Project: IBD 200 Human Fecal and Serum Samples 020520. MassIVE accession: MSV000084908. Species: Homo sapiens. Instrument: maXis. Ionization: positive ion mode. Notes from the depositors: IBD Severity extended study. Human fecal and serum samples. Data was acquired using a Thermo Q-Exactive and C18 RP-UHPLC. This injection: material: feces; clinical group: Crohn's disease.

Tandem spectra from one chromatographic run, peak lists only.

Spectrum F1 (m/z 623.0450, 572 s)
289.9397, int 11
331.9510, int 10
393.9704, int 19
415.9693, int 16
455.9901, int 17
475.9933, int 18
477.9867, int 37
540.0056, int 100
541.0085, int 11
558.0161, int 36

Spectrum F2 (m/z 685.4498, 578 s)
123.0412, int 60
137.0567, int 52
181.0828, int 100
193.0840, int 46
195.0972, int 36
200.9519, int 32
216.9227, int 50
226.9528, int 34
237.1116, int 40
280.8984, int 42

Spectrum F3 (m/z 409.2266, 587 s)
90.9761, int 39
123.0410, int 85
137.0565, int 41
179.0674, int 45
181.0836, int 42
193.0837, int 44
209.0787, int 59
223.0932, int 36
237.1093, int 100
407.2017, int 55

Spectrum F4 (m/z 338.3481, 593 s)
69.0700, int 88
81.0697, int 51
83.0852, int 100
93.0694, int 63
95.0853, int 62
97.0645, int 46
97.1013, int 62
107.0847, int 51
121.1008, int 47
135.1158, int 49

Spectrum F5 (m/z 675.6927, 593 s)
83.0835, int 5
111.1162, int 5
114.0895, int 4
149.1340, int 6
268.2649, int 5
303.3036, int 13
321.3140, int 25
322.3162, int 6
338.3413, int 100
339.3438, int 32

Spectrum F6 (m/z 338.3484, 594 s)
69.0698, int 77
81.0698, int 58
83.0854, int 100
93.0693, int 47
95.0850, int 67
97.1010, int 76
100.0751, int 43
107.0855, int 43
121.1008, int 50
135.1161, int 49

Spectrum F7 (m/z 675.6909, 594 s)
97.1011, int 5
111.1167, int 7
114.0917, int 8
128.1070, int 7
135.1185, int 5
303.3053, int 18
304.3099, int 5
321.3147, int 26
338.3412, int 100
339.3429, int 26

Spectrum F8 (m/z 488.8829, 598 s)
80.9475, int 24
90.9757, int 60
158.9624, int 27
179.0659, int 30
200.9477, int 25
209.0809, int 25
216.9220, int 50
218.9182, int 34
226.9505, int 100
486.3969, int 54

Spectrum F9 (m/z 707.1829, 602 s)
121.0631, int 46
123.0419, int 33
197.0773, int 25
200.9518, int 100
209.0822, int 29
226.9523, int 84
237.1103, int 43
252.8739, int 31
333.2393, int 32
336.9217, int 32

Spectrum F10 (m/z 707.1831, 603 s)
123.0397, int 82
155.0674, int 23
197.0822, int 50
200.9521, int 76
226.9512, int 100
336.9292, int 45
377.2277, int 24
663.4632, int 24
703.4197, int 23
705.5513, int 31

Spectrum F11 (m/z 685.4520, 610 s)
123.0431, int 60
181.0830, int 34
209.0808, int 45
216.9195, int 100
223.0934, int 34
226.9503, int 92
237.1117, int 38
253.1017, int 44
275.1316, int 45
307.1494, int 40

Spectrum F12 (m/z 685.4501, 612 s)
123.0414, int 56
163.0717, int 53
195.0972, int 75
216.9215, int 94
226.9551, int 100
253.1048, int 56
311.1425, int 79
349.1581, int 62
351.1833, int 49
683.3262, int 68

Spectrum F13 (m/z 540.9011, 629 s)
123.0398, int 17
181.0831, int 13
200.9525, int 100
209.0755, int 11
216.9216, int 15
221.1120, int 11
226.9516, int 17
307.1501, int 13
336.9225, int 20
539.2835, int 35

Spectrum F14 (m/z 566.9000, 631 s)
123.0419, int 12
158.9627, int 15
179.0717, int 10
216.9214, int 11
226.9511, int 100
263.1243, int 9
293.1348, int 13
294.9371, int 15
362.9240, int 14
565.3309, int 16

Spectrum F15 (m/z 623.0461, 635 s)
123.0397, int 19
158.9639, int 19
216.9213, int 26
226.9509, int 40
321.1671, int 13
349.1519, int 13
475.9944, int 23
477.9905, int 25
540.0042, int 100
558.0194, int 26

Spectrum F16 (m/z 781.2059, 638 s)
158.9602, int 32
200.9485, int 36
216.9226, int 80
226.9544, int 100
237.1110, int 33
267.1194, int 39
306.8942, int 28
371.1823, int 30
437.1921, int 29
514.8869, int 29

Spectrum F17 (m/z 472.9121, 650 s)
64.9778, int 9
123.0408, int 19
164.0750, int 10
181.0815, int 10
200.9530, int 100
209.0769, int 9
237.1077, int 13
251.1226, int 9
471.3376, int 10
471.3802, int 9

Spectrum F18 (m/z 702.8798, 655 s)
123.0425, int 8
158.9636, int 19
197.0791, int 6
200.9521, int 8
209.0799, int 5
216.9243, int 5
226.9517, int 100
362.9214, int 12
430.9128, int 7
699.6265, int 7

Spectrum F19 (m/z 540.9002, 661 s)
123.0412, int 14
137.0554, int 12
158.9632, int 10
179.0666, int 7
200.9521, int 100
237.1063, int 20
282.2797, int 16
283.2824, int 8
311.2956, int 18
323.1375, int 7

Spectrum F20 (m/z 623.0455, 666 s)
158.9604, int 26
216.9227, int 18
226.9500, int 36
307.1524, int 18
393.9735, int 17
413.9814, int 17
415.9771, int 19
477.9944, int 44
540.0025, int 100
558.0262, int 21

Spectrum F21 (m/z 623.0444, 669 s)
90.9767, int 19
158.9648, int 42
195.1015, int 18
200.9528, int 23
216.9219, int 23
226.9518, int 57
475.9903, int 15
477.9940, int 23
540.0073, int 100
558.0048, int 18

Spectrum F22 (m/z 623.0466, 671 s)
90.9761, int 21
123.0386, int 15
158.9643, int 21
200.9492, int 22
216.9223, int 38
226.9495, int 57
393.9691, int 14
477.9859, int 44
540.0068, int 100
558.0238, int 18

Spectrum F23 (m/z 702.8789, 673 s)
90.9766, int 12
123.0407, int 10
158.9642, int 26
200.9515, int 9
209.0739, int 8
216.9245, int 11
226.9513, int 100
251.1274, int 10
362.9277, int 21
699.4211, int 9

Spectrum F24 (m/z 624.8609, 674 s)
200.9520, int 4
216.9225, int 4
226.9511, int 12
477.9864, int 7
540.0116, int 14
558.0148, int 4
622.0291, int 100
623.0309, int 15

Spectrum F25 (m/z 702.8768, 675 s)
216.9244, int 14
226.9519, int 100
243.9418, int 9
294.9373, int 33
298.9773, int 11
362.9252, int 73
363.9286, int 10
430.9106, int 32
498.9066, int 13
701.3389, int 14

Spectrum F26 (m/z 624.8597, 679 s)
158.9661, int 4
216.9228, int 4
226.9505, int 12
393.9724, int 5
477.9869, int 4
540.0040, int 11
558.0172, int 4
622.0297, int 100
623.0355, int 13

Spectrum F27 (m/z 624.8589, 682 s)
158.9640, int 6
200.9487, int 4
216.9209, int 8
226.9489, int 7
415.9697, int 3
477.9893, int 5
540.0056, int 14
558.0212, int 4
622.0291, int 100
623.0292, int 17

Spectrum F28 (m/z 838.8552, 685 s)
158.9630, int 20
216.9245, int 12
226.9514, int 100
237.1097, int 10
362.9258, int 75
425.2175, int 9
430.9158, int 37
498.9024, int 16
566.8917, int 13
575.1941, int 8

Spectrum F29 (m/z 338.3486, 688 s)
69.0696, int 69
83.0852, int 83
93.0684, int 36
95.0855, int 66
97.0654, int 38
97.1000, int 100
109.1011, int 42
114.0912, int 48
121.1008, int 55
135.1157, int 58

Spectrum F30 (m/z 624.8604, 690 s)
216.9220, int 3
226.9494, int 9
475.9980, int 3
477.9908, int 4
540.0029, int 10
622.0291, int 100
623.0328, int 14

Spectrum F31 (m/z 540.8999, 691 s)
123.0411, int 8
179.0716, int 6
200.9517, int 100
218.9255, int 5
226.9503, int 20
251.1295, int 5
268.9408, int 7
293.1360, int 5
336.9276, int 14
539.2784, int 12

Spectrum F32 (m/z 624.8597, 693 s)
90.9767, int 3
158.9629, int 4
200.9509, int 3
216.9241, int 6
226.9530, int 7
540.0052, int 11
558.0101, int 5
622.0291, int 100
623.0323, int 20

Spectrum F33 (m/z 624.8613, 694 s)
158.9640, int 5
200.9550, int 4
226.9518, int 10
540.0060, int 12
622.0301, int 100
623.0334, int 16

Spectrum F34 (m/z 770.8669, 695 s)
123.0416, int 12
158.9633, int 22
195.0985, int 9
200.9488, int 10
216.9230, int 13
226.9515, int 100
237.1114, int 8
294.9382, int 10
362.9250, int 26
430.9107, int 14

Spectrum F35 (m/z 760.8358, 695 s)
158.9646, int 11
216.9218, int 38
218.9156, int 14
226.9514, int 100
294.9424, int 16
336.9220, int 12
352.8998, int 22
362.9234, int 23
420.8855, int 26
430.9073, int 12

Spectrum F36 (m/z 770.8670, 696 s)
123.0411, int 7
158.9633, int 14
210.0799, int 8
216.9236, int 9
226.9518, int 100
237.1113, int 9
251.1247, int 12
294.9356, int 10
362.9261, int 25
430.9132, int 14

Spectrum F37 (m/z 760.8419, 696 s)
123.0415, int 15
137.0588, int 8
158.9613, int 9
216.9230, int 29
218.9195, int 16
226.9520, int 100
295.1587, int 9
352.8976, int 35
420.8846, int 18
430.9105, int 11

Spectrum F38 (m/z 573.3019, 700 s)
90.9766, int 15
123.0427, int 12
162.9973, int 13
179.0663, int 8
181.0812, int 10
200.9529, int 27
209.0767, int 8
226.9550, int 11
298.9723, int 10
571.5069, int 100

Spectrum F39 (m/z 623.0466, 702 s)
158.9618, int 38
200.9507, int 33
209.0779, int 24
216.9214, int 60
226.9509, int 94
237.1080, int 28
413.9786, int 20
477.9886, int 44
540.0069, int 100
558.0247, int 22

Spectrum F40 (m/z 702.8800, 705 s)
90.9760, int 8
123.0417, int 6
137.0538, int 5
158.9636, int 10
216.9206, int 5
226.9525, int 100
311.1456, int 5
362.9291, int 18
430.9209, int 6
701.3536, int 4

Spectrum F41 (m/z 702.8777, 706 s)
90.9756, int 5
158.9636, int 18
179.0692, int 5
200.9546, int 9
226.9512, int 100
294.9442, int 6
362.9244, int 22
363.9237, int 4
430.9065, int 4
700.6356, int 5

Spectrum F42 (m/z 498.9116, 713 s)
90.9767, int 10
123.0406, int 12
158.9640, int 35
179.1044, int 4
181.0834, int 4
197.0771, int 4
226.9515, int 100
228.9585, int 5
267.1212, int 6
497.2381, int 6

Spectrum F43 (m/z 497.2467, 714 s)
83.0607, int 9
90.9762, int 78
123.0398, int 12
158.9628, int 100
193.0875, int 14
223.0922, int 11
226.9520, int 77
237.1067, int 19
311.1488, int 9
318.7924, int 11

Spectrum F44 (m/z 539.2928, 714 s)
64.9783, int 12
121.0614, int 9
158.9647, int 8
179.0689, int 17
193.0864, int 8
200.9529, int 100
221.1114, int 11
265.1010, int 9
311.2947, int 9
537.2618, int 10

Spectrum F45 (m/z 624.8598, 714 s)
123.0427, int 5
158.9646, int 4
200.9508, int 4
216.9235, int 7
226.9535, int 9
477.9905, int 7
540.0070, int 12
558.0187, int 4
622.0303, int 100
623.0351, int 17

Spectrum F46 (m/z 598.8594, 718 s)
158.9645, int 20
200.9517, int 39
226.9500, int 100
295.1508, int 10
326.8988, int 12
336.9291, int 25
362.9218, int 11
394.8799, int 13
597.2595, int 15
597.3104, int 28

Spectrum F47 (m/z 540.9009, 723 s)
64.9779, int 9
123.0408, int 20
124.0463, int 10
158.9628, int 11
195.1013, int 9
200.9521, int 100
237.1081, int 24
256.2619, int 30
277.1386, int 9
311.2893, int 14

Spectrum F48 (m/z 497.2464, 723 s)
90.9761, int 91
121.0603, int 7
123.0430, int 18
132.9870, int 8
158.9646, int 100
226.9486, int 44
237.1144, int 11
251.1186, int 7
494.2237, int 8
495.2668, int 7

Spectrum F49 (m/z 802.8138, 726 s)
137.0557, int 8
200.9541, int 15
226.9500, int 100
281.1380, int 8
325.1581, int 10
326.9042, int 9
336.9238, int 13
362.9294, int 13
799.7040, int 10
800.7161, int 8

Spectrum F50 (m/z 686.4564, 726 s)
123.0398, int 21
158.9651, int 17
200.9510, int 36
216.9189, int 32
226.9525, int 100
237.1074, int 16
253.1031, int 20
267.1186, int 17
683.6282, int 19
684.6375, int 26

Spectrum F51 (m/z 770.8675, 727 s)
158.9621, int 15
193.0850, int 7
209.0739, int 9
216.9221, int 9
226.9518, int 100
251.1226, int 8
294.9364, int 7
336.9291, int 8
362.9273, int 35
430.9212, int 25

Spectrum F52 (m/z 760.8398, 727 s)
123.0398, int 11
158.9634, int 14
216.9216, int 37
218.9174, int 10
221.1138, int 10
226.9503, int 100
237.1088, int 11
352.8990, int 38
354.8947, int 12
420.8816, int 27

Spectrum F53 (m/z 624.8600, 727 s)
158.9627, int 9
200.9513, int 6
216.9222, int 9
226.9527, int 16
477.9911, int 6
540.0068, int 12
558.0189, int 3
622.0274, int 100
623.0293, int 14

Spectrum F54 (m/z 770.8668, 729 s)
137.0606, int 5
158.9630, int 9
226.9508, int 100
249.1070, int 7
253.1423, int 6
294.9402, int 9
295.1503, int 6
362.9292, int 32
367.1833, int 6
430.9140, int 15

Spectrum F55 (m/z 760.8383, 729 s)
123.0395, int 11
158.9640, int 15
200.9491, int 15
216.9211, int 22
226.9524, int 100
352.8969, int 46
354.8988, int 10
362.9204, int 29
420.8879, int 19
488.8783, int 11

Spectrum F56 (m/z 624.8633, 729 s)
158.9659, int 6
200.9507, int 8
216.9225, int 8
226.9515, int 21
393.9697, int 5
455.9896, int 5
477.9890, int 6
540.0053, int 20
622.0303, int 100
623.0354, int 24

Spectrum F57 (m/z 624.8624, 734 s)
90.9768, int 4
158.9634, int 5
216.9221, int 8
226.9505, int 14
237.1101, int 5
475.9899, int 4
540.0049, int 13
558.0240, int 5
622.0300, int 100
623.0347, int 17

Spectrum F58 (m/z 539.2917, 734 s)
123.0408, int 34
132.9863, int 9
137.0570, int 11
193.0856, int 11
195.0994, int 13
200.9507, int 100
226.9529, int 10
237.1061, int 12
251.1249, int 13
311.2876, int 11

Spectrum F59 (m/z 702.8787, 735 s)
123.0431, int 6
137.0572, int 5
158.9630, int 10
200.9523, int 8
218.9206, int 5
226.9511, int 100
227.9550, int 6
294.9390, int 5
362.9224, int 21
430.9115, int 8

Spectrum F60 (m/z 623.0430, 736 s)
123.0407, int 23
158.9641, int 57
200.9524, int 36
216.9230, int 42
226.9501, int 100
280.8987, int 21
352.8950, int 18
477.9904, int 32
540.0038, int 80
558.0172, int 26

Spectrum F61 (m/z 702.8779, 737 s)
90.9754, int 8
158.9626, int 11
200.9518, int 4
226.9509, int 100
227.9544, int 5
294.9364, int 5
362.9278, int 11
430.9166, int 4
699.6337, int 8
700.6277, int 4

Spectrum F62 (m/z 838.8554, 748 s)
158.9654, int 19
200.9566, int 12
209.0798, int 9
226.9507, int 100
294.9400, int 21
362.9275, int 92
430.9146, int 91
431.9211, int 10
498.9072, int 32
566.8915, int 16

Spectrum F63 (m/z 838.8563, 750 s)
158.9620, int 9
216.9230, int 11
226.9513, int 99
294.9404, int 28
362.9245, int 78
430.9125, int 100
472.8996, int 7
498.9062, int 13
566.8849, int 20
634.8812, int 8

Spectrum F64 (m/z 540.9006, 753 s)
64.9779, int 16
123.0387, int 11
137.0569, int 9
158.9645, int 21
200.9529, int 100
209.0783, int 12
283.2632, int 10
291.1264, int 9
293.1360, int 10
311.2993, int 10

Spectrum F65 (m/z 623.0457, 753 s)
90.9767, int 35
158.9644, int 33
200.9509, int 25
216.9207, int 69
226.9505, int 86
393.9736, int 21
477.9901, int 42
540.0074, int 100
541.0056, int 21
558.0088, int 21

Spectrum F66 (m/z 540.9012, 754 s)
90.9796, int 17
123.0421, int 18
137.0586, int 10
181.0817, int 17
200.9530, int 100
226.9484, int 11
237.1101, int 14
256.2616, int 11
284.2936, int 9
539.2490, int 9

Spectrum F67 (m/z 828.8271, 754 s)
158.9658, int 16
216.9212, int 15
226.9515, int 100
336.9289, int 12
352.8971, int 16
354.8940, int 21
362.9253, int 24
420.8831, int 34
430.9138, int 17
488.8825, int 19

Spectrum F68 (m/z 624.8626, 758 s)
90.9763, int 4
123.0417, int 3
200.9495, int 5
216.9237, int 5
226.9514, int 10
477.9834, int 3
540.0034, int 10
622.0287, int 100
623.0335, int 16

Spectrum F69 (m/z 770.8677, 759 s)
90.9754, int 7
123.0430, int 10
158.9645, int 17
193.0834, int 6
200.9496, int 7
226.9513, int 100
227.9556, int 7
294.9427, int 12
362.9274, int 28
430.9152, int 17

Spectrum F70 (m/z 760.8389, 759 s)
90.9756, int 12
158.9628, int 17
197.0788, int 15
216.9227, int 43
218.9187, int 17
226.9500, int 100
352.8990, int 39
354.8964, int 21
362.9308, int 25
420.8871, int 37

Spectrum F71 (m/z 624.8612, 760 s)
158.9646, int 3
216.9235, int 7
218.9230, int 4
226.9520, int 14
540.0055, int 9
558.0215, int 3
622.0291, int 100
623.0271, int 15

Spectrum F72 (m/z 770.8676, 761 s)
158.9649, int 15
200.9512, int 14
226.9521, int 100
336.9267, int 7
362.9255, int 34
430.9143, int 18
441.2053, int 5
498.9002, int 6
767.6797, int 5
768.7092, int 5

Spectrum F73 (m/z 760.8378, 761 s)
90.9764, int 11
158.9657, int 24
216.9218, int 32
226.9496, int 100
336.9283, int 12
352.8961, int 32
354.8927, int 15
362.9251, int 21
405.1689, int 9
420.8863, int 15

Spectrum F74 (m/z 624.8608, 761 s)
158.9610, int 6
200.9513, int 5
216.9228, int 9
226.9516, int 14
477.9923, int 5
540.0051, int 10
622.0304, int 100
623.0316, int 12

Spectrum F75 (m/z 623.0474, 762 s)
200.9532, int 20
216.9221, int 41
226.9509, int 100
251.1255, int 13
309.1676, int 12
352.9016, int 32
362.9268, int 12
420.8785, int 12
540.0067, int 14
621.3239, int 17

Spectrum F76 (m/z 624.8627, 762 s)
158.9648, int 5
216.9227, int 7
226.9508, int 21
415.9710, int 3
475.9908, int 4
477.9879, int 5
540.0062, int 12
558.0161, int 3
622.0308, int 100
623.0310, int 18

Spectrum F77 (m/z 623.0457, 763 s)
90.9758, int 36
158.9617, int 31
200.9522, int 55
216.9206, int 73
226.9511, int 100
393.9698, int 28
415.9678, int 21
455.9879, int 45
477.9859, int 24
539.9990, int 74

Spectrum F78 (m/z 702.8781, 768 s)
90.9754, int 9
137.0576, int 4
158.9635, int 12
200.9535, int 6
226.9509, int 100
227.9518, int 4
294.9384, int 4
362.9261, int 20
430.9118, int 12
699.6176, int 6

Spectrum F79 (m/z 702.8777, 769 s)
90.9758, int 5
123.0411, int 7
158.9640, int 21
181.0859, int 4
216.9238, int 5
226.9505, int 100
227.9550, int 4
294.9404, int 7
362.9255, int 13
430.9170, int 6

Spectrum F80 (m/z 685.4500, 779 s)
90.9759, int 38
123.0399, int 23
158.9639, int 31
200.9500, int 34
216.9234, int 73
218.9197, int 32
226.9519, int 100
237.1052, int 23
253.1032, int 27
683.6313, int 50

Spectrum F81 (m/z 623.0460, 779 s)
90.9772, int 27
158.9640, int 19
200.9510, int 15
216.9223, int 46
226.9509, int 100
393.9714, int 25
475.9965, int 29
477.9971, int 23
540.0034, int 86
558.0146, int 36

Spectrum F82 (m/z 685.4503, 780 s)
90.9755, int 54
158.9666, int 57
195.1011, int 20
200.9506, int 34
216.9229, int 91
218.9211, int 31
226.9497, int 100
233.1120, int 16
283.1181, int 17
683.6254, int 23

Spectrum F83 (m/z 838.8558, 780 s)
158.9644, int 10
226.9509, int 100
294.9347, int 9
311.1449, int 6
362.9261, int 50
430.9153, int 47
498.9013, int 18
514.8852, int 5
566.8884, int 18
567.8945, int 5

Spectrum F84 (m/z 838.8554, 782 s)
158.9645, int 10
200.9525, int 6
226.9520, int 100
294.9398, int 22
362.9259, int 67
430.9148, int 63
431.9163, int 6
498.8989, int 16
566.8890, int 18
634.8696, int 6

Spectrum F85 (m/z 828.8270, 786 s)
158.9633, int 20
216.9251, int 27
226.9512, int 100
294.9380, int 15
352.9004, int 14
362.9259, int 29
420.8840, int 30
430.9129, int 33
488.8750, int 14
556.8627, int 18

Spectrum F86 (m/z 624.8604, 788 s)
90.9763, int 4
158.9639, int 6
200.9540, int 5
216.9229, int 6
218.9170, int 6
226.9512, int 18
477.9900, int 6
540.0080, int 13
622.0289, int 100
623.0340, int 16

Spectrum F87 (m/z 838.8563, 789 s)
226.9511, int 100
294.9380, int 19
362.9267, int 71
363.9321, int 5
430.9131, int 84
431.9180, int 7
498.9030, int 23
566.8903, int 17
634.8710, int 6
702.8641, int 5

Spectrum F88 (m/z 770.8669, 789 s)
90.9757, int 4
158.9637, int 8
226.9515, int 100
294.9409, int 8
362.9271, int 37
430.9140, int 23
498.9045, int 7

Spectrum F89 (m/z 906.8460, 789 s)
158.9633, int 6
226.9518, int 100
336.9224, int 6
362.9279, int 66
363.9244, int 10
430.9153, int 98
498.8994, int 40
566.8907, int 29
634.8752, int 25
702.8571, int 5

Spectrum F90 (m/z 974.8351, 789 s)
158.9628, int 17
226.9523, int 79
362.9268, int 63
430.9153, int 100
431.9137, int 10
498.9029, int 45
566.8925, int 47
634.8774, int 35
702.8656, int 24
770.8552, int 11

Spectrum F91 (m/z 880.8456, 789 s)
158.9614, int 25
200.9520, int 39
226.9507, int 82
336.9282, int 94
362.9281, int 15
404.9136, int 100
430.9174, int 16
472.9012, int 61
540.8908, int 47
608.8801, int 27

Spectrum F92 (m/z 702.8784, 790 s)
90.9759, int 8
158.9644, int 16
226.9512, int 100
227.9546, int 4
294.9384, int 7
362.9265, int 22
430.9140, int 11

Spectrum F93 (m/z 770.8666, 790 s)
90.9769, int 4
158.9633, int 9
200.9533, int 3
226.9515, int 100
227.9523, int 4
294.9388, int 11
362.9270, int 36
430.9135, int 27
431.9133, int 3
498.9027, int 5

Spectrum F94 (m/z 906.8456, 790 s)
90.9769, int 7
158.9636, int 15
226.9509, int 100
294.9397, int 9
362.9250, int 99
430.9144, int 90
431.9149, int 8
498.9002, int 40
566.8888, int 26
634.8751, int 14

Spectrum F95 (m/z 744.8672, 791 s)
158.9669, int 6
200.9511, int 100
226.9506, int 28
268.9417, int 9
336.9270, int 84
337.9291, int 5
362.9309, int 7
378.9173, int 4
404.9151, int 25
472.9050, int 21

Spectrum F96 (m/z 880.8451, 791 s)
90.9770, int 8
158.9662, int 16
200.9527, int 28
226.9518, int 55
336.9265, int 100
404.9149, int 61
472.8999, int 59
540.8873, int 41
541.8878, int 9
608.8785, int 14

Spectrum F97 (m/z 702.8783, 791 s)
90.9766, int 6
158.9632, int 17
200.9515, int 3
226.9513, int 100
227.9543, int 4
294.9409, int 5
362.9265, int 18
430.9130, int 8

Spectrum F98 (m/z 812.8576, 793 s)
158.9651, int 18
179.0746, int 11
200.9530, int 45
226.9513, int 79
336.9259, int 100
404.9155, int 47
430.9119, int 14
472.9017, int 31
540.8868, int 20
608.8760, int 12

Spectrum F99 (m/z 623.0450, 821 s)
331.9558, int 7
393.9712, int 16
413.9780, int 11
415.9720, int 12
455.9858, int 15
475.9943, int 21
477.9890, int 37
540.0054, int 100
541.0078, int 11
558.0175, int 38
